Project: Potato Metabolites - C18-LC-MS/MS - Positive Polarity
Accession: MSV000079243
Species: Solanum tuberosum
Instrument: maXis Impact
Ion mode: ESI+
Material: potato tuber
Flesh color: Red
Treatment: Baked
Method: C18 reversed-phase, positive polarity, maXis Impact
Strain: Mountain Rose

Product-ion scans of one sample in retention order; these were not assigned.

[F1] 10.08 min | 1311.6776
m/z 162.0780:150; 261.0371:239; 437.0695:47; 552.4973:999; 553.5011:446; 554.5052:101; 598.1379:218; 760.1930:132; 761.1940:61; 1149.6254:177; 1150.6345:80; 1151.6371:50; 1311.6874:117.

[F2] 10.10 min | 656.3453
m/z 84.0469:58; 91.0405:55; 97.0578:56; 98.9858:118; 126.0579:53; 127.0375:58; 144.0656:102; 145.0535:87; 162.0763:687; 163.0621:105; 163.0835:55; 175.0292:63; 261.0363:999; 262.0432:126; 262.2509:97; 263.0453:54; 263.2473:133; 268.2643:62; 273.2767:50; 280.2610:376; 281.2623:56; 298.2743:200; 299.2782:67; 314.2600:52; 392.0739:50; 523.1507:57; 534.4905:79; 552.4966:867; 553.3481:60; 553.4996:385; 554.5070:70; 594.2499:53; 598.1389:112; 599.1451:61; 635.2927:61; 636.2989:52.

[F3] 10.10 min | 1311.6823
m/z 162.0760:212; 261.0357:218; 298.2700:42; 534.4842:43; 552.4970:999; 553.5010:403; 554.5021:89; 598.1394:210; 760.1841:81; 761.2103:52; 1149.6306:143; 1150.6343:122; 1151.6356:47; 1311.6847:103.

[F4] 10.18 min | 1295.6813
m/z 162.0750:252; 261.0347:197; 300.2837:40; 365.1104:63; 437.0686:91; 439.0679:41; 536.5004:999; 537.5073:456; 538.5046:73; 539.5187:43; 598.1378:372; 599.1411:65; 760.1868:212; 761.1901:129; 1133.6322:162; 1134.6340:157; 1135.6432:65; 1136.6155:49; 1295.6803:113.

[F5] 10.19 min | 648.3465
m/z 81.0840:79; 84.0487:101; 85.0267:96; 95.0836:83; 98.0633:88; 102.0548:96; 109.0296:117; 119.0905:77; 127.0388:152; 144.0637:162; 162.0763:821; 163.0924:101; 240.0105:70; 256.2575:98; 257.2689:105; 261.0343:817; 262.0405:72; 262.2528:108; 263.2283:107; 263.2512:96; 280.2621:190; 280.2960:98; 281.2641:99; 298.2739:336; 299.2783:80; 392.4413:73; 472.8138:83; 518.4973:130; 519.4808:79; 536.5031:999; 537.5052:435; 538.5116:153; 540.9438:83; 583.1296:79; 598.1389:130; 611.9448:73.

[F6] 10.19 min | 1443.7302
m/z 96.0438:91; 133.0487:86; 144.0668:152; 160.1900:68; 162.0754:825; 163.0662:62; 163.0865:71; 205.0867:59; 261.0339:66; 276.1099:82; 288.1046:73; 294.1143:82; 306.1164:118; 324.1289:623; 325.1372:80; 377.3998:61; 420.1449:68; 455.3724:63; 456.1689:999; 457.1721:310; 552.4951:717; 553.5030:296; 557.4995:58; 598.1309:88; 599.1389:81; 722.0027:84; 760.1887:117; 892.2327:308; 893.2559:173; 897.6661:61; 1149.6666:67; 1196.6901:61; 1311.6838:108; 1312.6919:59; 1367.3890:84; 1443.7321:450.

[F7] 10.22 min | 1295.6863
m/z 96.0439:122; 138.0543:80; 162.0757:190; 176.1199:79; 186.0727:69; 261.0354:414; 262.0400:69; 280.2628:71; 290.9852:96; 298.2719:112; 324.1248:102; 457.1864:82; 536.2109:88; 536.5033:999; 537.5068:341; 538.5028:165; 598.1378:298; 599.1452:94; 600.1293:86; 613.1806:82; 623.0326:79; 624.9200:75; 635.9882:79; 636.5900:86; 660.2899:96; 760.1960:133; 761.2244:73; 795.3532:69; 817.2364:77; 999.3755:75; 1133.6310:149; 1135.6580:75; 1164.5067:73; 1202.3862:77; 1221.1642:90; 1295.7008:102.

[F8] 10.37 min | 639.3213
m/z 117.0104:349; 133.0996:195; 144.0616:120; 147.0229:112; 147.1168:177; 179.0598:138; 181.0253:704; 182.0300:165; 185.1316:114; 187.0830:118; 193.0339:122; 197.0708:283; 215.0869:175; 227.0404:152; 243.1501:285; 283.1046:161; 297.1217:124; 313.1237:279; 321.0276:219; 325.1872:116; 331.1347:195; 369.1814:999; 370.1866:275; 377.0874:124; 378.0938:144; 387.1975:183; 393.0721:128; 433.1519:449; 471.1284:126; 527.2418:187; 555.2557:187; 583.2541:259; 611.3234:513; 612.3261:295; 621.3005:160; 639.3175:734.

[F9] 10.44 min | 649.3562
m/z 79.0523:111; 89.0819:214; 95.0876:142; 109.0280:98; 126.0549:101; 127.0393:106; 128.0428:124; 138.0473:111; 144.0610:101; 152.0545:95; 162.0764:537; 165.1580:103; 175.0161:114; 185.1355:124; 256.2661:178; 261.0384:819; 261.0769:212; 262.2508:139; 264.2693:98; 280.2628:181; 282.2730:142; 283.2824:201; 300.2888:284; 313.1152:126; 316.9687:145; 324.1382:178; 369.1811:98; 429.0466:98; 437.0887:191; 462.2938:119; 501.9980:98; 520.5045:173; 521.5117:116; 538.5183:999; 539.5239:338; 597.2361:170.

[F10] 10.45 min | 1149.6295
m/z 126.0593:40; 162.0772:156; 163.0765:41; 261.0363:236; 280.2724:46; 552.4980:999; 553.5009:414; 553.5870:42; 554.5104:88; 598.1367:154; 1149.6272:222.

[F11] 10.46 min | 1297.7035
m/z 162.0754:205; 247.0854:53; 261.0343:309; 282.2914:45; 300.2822:112; 306.1212:47; 324.1216:53; 437.0682:55; 519.1873:45; 536.9376:44; 537.5065:61; 538.5178:999; 539.5208:396; 539.6627:41; 540.5266:81; 552.5096:53; 598.1380:172; 599.1461:75; 701.5718:49; 714.5642:43; 760.1863:96; 761.1883:45; 762.2141:56; 859.0300:43; 1060.2408:44; 1135.6554:83; 1136.6642:103; 1137.6604:63; 1297.7107:110.

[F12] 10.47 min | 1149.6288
m/z 162.0761:135; 261.0365:179; 552.4974:999; 553.5005:366; 554.5045:81; 598.1366:150; 599.1386:41; 1149.6284:190.

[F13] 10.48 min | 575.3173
m/z 95.0845:80; 97.0321:42; 98.9855:42; 109.0283:151; 123.0796:41; 126.0535:85; 127.0383:157; 144.0661:134; 145.0488:61; 145.0704:42; 162.0765:751; 163.0602:86; 163.0792:126; 244.0971:42; 245.2222:66; 261.0362:999; 262.0415:94; 262.2529:258; 263.2365:90; 266.2516:42; 280.2635:228; 281.2668:44; 298.2731:417; 299.2744:78; 314.2753:41; 508.4290:46; 534.4858:154; 535.4891:68; 552.4959:947; 553.4990:387; 554.5119:112; 555.5121:43.

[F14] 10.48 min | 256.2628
m/z 64.0170:114; 95.0856:133; 102.0907:204; 107.0848:107; 111.0780:105; 112.0777:75; 114.9844:81; 116.1172:96; 116.9758:81; 127.0928:77; 129.0911:171; 132.0538:90; 133.0518:116; 150.1358:66; 153.1032:71; 157.0748:96; 157.9732:75; 162.0679:69; 165.0711:101; 167.0877:99; 168.0529:84; 169.0752:73; 170.1939:69; 183.9200:73; 183.9604:141; 199.0835:88; 200.2065:43; 207.9729:71; 213.0589:71; 228.2256:71; 230.1400:77; 237.0688:66; 256.2628:999.

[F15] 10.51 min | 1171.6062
m/z 133.1000:121; 147.1204:108; 272.2422:88; 283.0149:121; 362.1036:94; 365.1145:92; 368.0378:99; 381.0708:81; 435.0598:94; 441.0266:97; 459.0477:619; 460.0587:233; 486.2110:83; 538.5282:92; 552.5034:270; 554.5039:86; 574.4750:143; 575.4808:103; 602.5232:86; 620.1163:999; 620.2117:114; 621.1229:230; 638.6384:92; 662.6216:88; 681.4713:105; 690.1984:92; 859.0822:165; 879.2764:110; 919.3374:97; 957.3909:88; 965.9740:86; 1010.5252:123; 1011.5510:198; 1011.6257:116; 1151.6436:101; 1171.6072:613.

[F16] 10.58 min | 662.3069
m/z 147.1035:89; 177.0526:97; 188.0988:108; 198.0104:94; 247.2073:94; 253.0625:116; 254.9607:91; 279.9134:102; 289.0923:89; 291.2125:91; 308.1212:113; 335.0065:138; 336.9636:83; 453.1352:122; 455.1382:545; 455.8396:133; 456.1427:227; 457.0121:111; 477.2083:94; 488.1465:86; 590.3207:89; 603.6660:102; 605.2443:196; 606.2370:64; 611.1783:86; 617.4814:89; 633.3043:205; 662.3058:999.

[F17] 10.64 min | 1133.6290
m/z 130.0530:63; 142.9397:44; 162.0740:174; 163.0774:97; 204.0830:46; 247.0822:57; 261.0372:159; 262.2490:46; 295.1037:58; 297.8494:56; 298.2724:162; 381.0165:44; 468.8535:45; 470.9094:49; 483.9252:45; 518.4827:62; 530.2274:46; 536.5011:999; 537.5067:475; 537.5970:58; 538.5081:50; 539.3600:55; 539.5112:44; 540.5792:44; 552.5299:46; 574.2193:47; 598.1422:119; 599.1776:66; 650.6382:50; 689.6554:46; 717.5064:49; 729.1802:46; 846.7429:45; 914.2323:46; 977.0925:47; 1133.6287:170.

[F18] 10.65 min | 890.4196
m/z 115.0377:139; 127.0390:99; 138.0528:579; 139.0597:117; 144.0663:121; 162.0781:123; 168.0677:396; 181.0140:106; 183.0151:99; 183.0851:95; 204.0855:568; 205.0934:123; 213.1605:110; 251.0958:121; 261.0295:141; 262.2552:88; 271.0493:90; 313.2626:84; 353.2743:84; 354.0034:90; 366.1418:205; 367.1535:81; 437.0945:86; 473.1587:88; 511.7027:97; 534.4900:103; 552.4987:999; 553.5010:328; 554.5001:101; 559.5053:101; 566.7727:81; 596.3215:165; 635.2036:88; 887.5342:103; 888.1605:84; 888.5121:92.

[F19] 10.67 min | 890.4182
m/z 85.0305:103; 96.0459:95; 97.0305:120; 115.0372:90; 124.0472:68; 126.0569:82; 127.0436:79; 133.0511:76; 138.0534:259; 138.0855:85; 139.0586:68; 140.0802:98; 142.9541:100; 144.0655:73; 145.0507:81; 168.0652:352; 186.0800:199; 204.0845:354; 211.0640:66; 261.0386:175; 271.0572:119; 280.2571:158; 282.2937:71; 339.1902:89; 351.2556:101; 366.1387:150; 366.1941:74; 367.1383:130; 534.5109:68; 551.3063:77; 552.4990:999; 553.3063:76; 553.5045:417; 554.5063:160; 640.1382:128; 640.1734:71.

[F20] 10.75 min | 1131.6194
m/z 144.0639:40; 162.0764:408; 245.2224:42; 261.0365:250; 262.0330:55; 262.2525:333; 263.2535:54; 296.2621:44; 350.3132:44; 437.0664:97; 516.4781:539; 517.4802:231; 518.4835:52; 534.4849:999; 535.4889:473; 536.4946:140; 598.1392:310; 599.1438:82; 776.5108:51; 777.5057:53; 952.5374:115; 953.5444:55; 1131.6146:417.

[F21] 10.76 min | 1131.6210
m/z 162.0750:231; 245.2254:46; 261.0359:340; 262.0394:49; 262.2525:359; 263.2555:78; 292.2712:49; 437.0718:48; 516.4753:484; 517.4802:188; 518.4885:45; 534.4857:999; 535.4912:406; 536.4958:96; 598.1354:241; 599.1378:107; 776.5052:104; 952.5368:122; 953.5508:54; 954.5385:51; 1131.6178:219.

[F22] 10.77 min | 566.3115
m/z 84.0488:51; 85.0323:62; 94.0680:77; 96.0829:114; 97.1029:51; 102.0891:122; 107.0851:57; 119.0819:111; 123.1033:58; 127.0394:57; 144.0636:139; 153.1697:52; 162.0766:237; 163.0573:47; 179.1862:50; 184.0792:98; 245.2332:109; 246.2360:47; 261.0370:155; 262.2517:999; 263.2574:102; 282.2762:120; 283.2844:61; 296.2511:77; 299.3039:56; 310.3103:52; 310.3381:56; 311.3231:84; 341.0199:54; 368.3534:114; 383.3505:64; 498.4623:93; 499.4620:75; 516.4802:245; 517.4797:109; 534.4700:98.

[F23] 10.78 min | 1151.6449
m/z 162.0770:134; 261.0358:147; 300.2910:63; 554.5142:999; 555.5148:411; 556.5207:105; 598.1373:160; 599.1400:65; 1151.6400:212.

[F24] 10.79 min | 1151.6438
m/z 162.0760:169; 261.0367:239; 282.2773:51; 300.2856:78; 437.0697:45; 554.5137:999; 555.5169:452; 556.5213:71; 598.1385:137; 1151.6440:207.

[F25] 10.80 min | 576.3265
m/z 95.0902:105; 98.0614:96; 98.9856:162; 110.0348:129; 111.0823:74; 114.0546:88; 126.0594:174; 127.0394:146; 135.1148:107; 144.0650:253; 145.0505:90; 146.0925:105; 162.0767:999; 163.0612:76; 164.0662:71; 179.9989:71; 252.2665:72; 261.0345:849; 264.2674:121; 270.2710:93; 282.2819:200; 283.2753:112; 284.0704:93; 288.0116:76; 291.1956:88; 296.2604:72; 300.2910:300; 301.2945:136; 438.0887:74; 536.4998:257; 537.4977:91; 538.5192:103; 552.5067:76; 554.5135:649; 555.5196:344; 574.0575:81.

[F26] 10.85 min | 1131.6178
m/z 162.0758:264; 261.0363:304; 262.2520:317; 263.2552:67; 516.4756:491; 517.4786:191; 518.4805:47; 534.4871:999; 535.4901:345; 536.4915:92; 598.1378:240; 599.1422:58; 776.5058:55; 952.5353:111; 953.5413:55; 1131.6163:202.

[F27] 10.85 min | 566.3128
m/z 96.0804:43; 98.9841:48; 109.0285:43; 126.0539:45; 144.0666:85; 162.0760:253; 245.2236:77; 261.0362:176; 262.2524:999; 263.2556:237; 264.2564:68; 498.4623:51; 516.4768:277; 517.4786:131; 534.4862:54.

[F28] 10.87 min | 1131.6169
m/z 162.0756:268; 245.2258:48; 261.0364:293; 262.2521:301; 263.2572:56; 516.4756:523; 517.4785:175; 534.4868:999; 535.4899:412; 536.4938:73; 598.1370:255; 599.1383:68; 776.5024:44; 952.5400:132; 953.5438:53; 1131.6172:188.

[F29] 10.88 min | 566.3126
m/z 97.0314:51; 98.9823:40; 111.1212:45; 119.0832:59; 126.0561:88; 133.1002:42; 144.0647:68; 145.0493:48; 162.0758:228; 163.0718:58; 245.2245:70; 261.0338:249; 262.2514:999; 263.2535:235; 278.2467:51; 498.4613:60; 516.4750:289; 517.4809:101; 534.4812:68.

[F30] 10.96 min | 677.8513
m/z 85.0305:125; 109.0268:81; 124.0360:94; 126.0548:184; 127.0637:176; 138.0539:252; 144.0658:222; 145.0465:75; 146.0756:127; 161.1352:77; 168.0655:446; 168.0916:112; 179.0930:79; 186.0751:266; 187.0786:83; 204.0879:310; 214.9553:79; 219.2149:160; 250.2584:90; 261.0354:154; 262.0447:77; 263.2383:83; 264.0086:90; 272.2521:75; 280.2603:83; 280.2860:75; 298.2691:187; 391.0759:75; 448.7314:83; 486.4566:77; 534.4831:165; 535.5028:108; 552.4966:999; 553.5023:299; 553.5819:112; 554.4976:230.

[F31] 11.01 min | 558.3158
m/z 93.0703:99; 97.1127:108; 98.9811:73; 100.0482:97; 109.0339:75; 127.0420:73; 144.0678:129; 145.0681:79; 162.0767:266; 163.0621:70; 165.1708:64; 167.0878:61; 175.1292:64; 196.1988:62; 203.1807:92; 227.9945:73; 245.2230:125; 258.8936:83; 261.0383:288; 261.1765:68; 262.2520:999; 263.2540:143; 264.2658:62; 276.1868:73; 280.2621:79; 318.9365:68; 391.1980:66; 414.4776:84; 432.0997:83; 445.8342:70; 470.4652:66; 500.4841:242; 501.4826:160; 516.1744:62; 518.4916:129; 519.5045:66.

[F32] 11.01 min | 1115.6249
m/z 93.0684:47; 162.0766:185; 261.0372:175; 262.0478:71; 262.2522:195; 263.2550:96; 500.4814:314; 501.4850:119; 518.4913:999; 519.4977:449; 520.5035:110; 598.1358:249; 599.1403:82; 761.5231:47; 936.5443:61; 954.5633:40; 1115.6144:135.

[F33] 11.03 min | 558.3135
m/z 84.0463:74; 95.0878:46; 96.0450:60; 97.1010:44; 98.9831:46; 107.0746:67; 108.0802:55; 109.0302:55; 121.0843:54; 122.0950:48; 126.0557:64; 127.0407:75; 133.0988:50; 144.0673:73; 155.0728:43; 161.1353:42; 162.0733:206; 175.0950:43; 245.2181:54; 261.0347:216; 261.1862:75; 261.9966:43; 262.0448:40; 262.2516:999; 263.2555:208; 280.2609:114; 291.1923:44; 303.9231:56; 334.3112:65; 500.4793:333; 501.4877:114; 501.5423:43; 518.4905:88; 519.5182:79; 520.5112:40.

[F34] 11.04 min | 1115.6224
m/z 98.9851:40; 133.1047:64; 162.0758:217; 163.0607:43; 261.0357:340; 262.2536:195; 280.2690:87; 437.0749:40; 500.4780:207; 501.4838:134; 518.4909:999; 519.4919:285; 520.5073:50; 521.4987:52; 598.1326:209; 599.1314:125; 636.5903:41; 760.5237:56; 761.5325:52; 936.5438:119; 937.5356:83; 1115.6359:134.

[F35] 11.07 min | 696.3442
m/z 337.0239:78; 393.0864:141; 394.0871:41; 525.1811:195; 581.2421:718; 582.2456:195; 583.2495:59; 637.3051:550; 638.3052:186; 639.3130:50; 659.2860:999.

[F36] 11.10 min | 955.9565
m/z 107.0889:69; 150.1114:112; 159.1123:75; 164.0839:71; 168.0683:90; 184.0764:79; 204.0545:94; 226.0500:75; 278.1463:94; 319.1570:69; 337.2811:71; 360.7692:87; 393.0837:114; 486.1875:75; 508.1419:108; 525.1757:146; 525.2711:67; 570.1193:71; 573.4923:87; 574.5071:127; 575.4885:81; 576.5083:94; 581.2425:714; 581.3834:67; 582.2443:293; 583.2523:102; 598.1530:85; 634.9302:148; 635.9528:71; 637.3010:999; 638.3067:250; 638.4573:83; 656.0455:96; 662.6265:77; 664.1731:67; 951.5746:81.

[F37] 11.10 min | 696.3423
m/z 83.0509:43; 147.1154:88; 174.0257:47; 201.1649:50; 261.0422:41; 337.0292:128; 391.1728:44; 393.0853:132; 525.1788:140; 526.1768:55; 581.2415:519; 582.2518:198; 637.3013:347; 638.3076:110; 659.2849:999; 677.2915:61.

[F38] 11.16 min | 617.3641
m/z 125.9899:260; 127.0389:473; 132.9715:346; 136.1196:293; 162.0813:460; 162.9702:246; 206.9724:286; 216.0527:300; 245.2197:260; 261.0377:793; 262.2473:546; 268.9452:320; 290.9239:246; 292.9181:346; 298.2781:346; 302.0987:300; 331.9513:480; 352.9340:273; 373.9545:300; 389.7107:253; 393.9673:679; 395.9630:273; 412.0237:273; 415.2547:280; 415.9738:400; 433.9695:440; 440.3884:286; 453.9775:400; 455.9982:473; 459.0798:313; 475.9898:679; 477.9933:473; 489.9225:320; 540.0043:946; 558.0102:999; 602.0397:306.

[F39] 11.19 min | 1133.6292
m/z 93.0684:72; 109.0380:102; 162.0749:525; 163.0821:112; 240.2540:72; 261.0375:450; 262.2625:88; 264.2677:380; 265.2705:260; 266.2738:81; 296.2542:78; 338.1179:70; 488.4803:67; 516.4718:75; 518.4933:517; 519.4914:241; 534.4884:117; 535.4903:120; 536.3847:88; 536.5035:999; 536.6011:123; 537.5077:573; 538.5064:80; 539.5160:97; 544.0515:73; 573.4836:97; 598.1389:464; 599.1404:147; 599.1517:104; 600.1419:131; 718.5078:75; 778.5187:80; 779.5341:86; 954.5560:126; 957.5507:85; 1133.6270:306.

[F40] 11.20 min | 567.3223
m/z 97.1013:89; 114.0545:115; 115.9608:66; 127.0416:102; 144.0639:165; 147.1131:84; 162.0740:275; 163.0562:63; 185.0380:66; 239.0321:69; 247.2478:71; 253.2681:64; 254.8876:67; 261.0391:434; 264.2686:999; 265.2696:273; 273.2700:74; 276.2726:72; 278.2483:77; 281.2988:110; 282.2761:178; 283.2847:71; 294.2754:64; 299.2936:92; 310.3090:143; 311.3054:61; 321.8939:69; 413.0981:67; 472.5460:77; 512.7375:61; 517.6794:61; 518.4901:285; 519.5054:153; 520.4947:81; 522.8496:63; 537.5089:97.
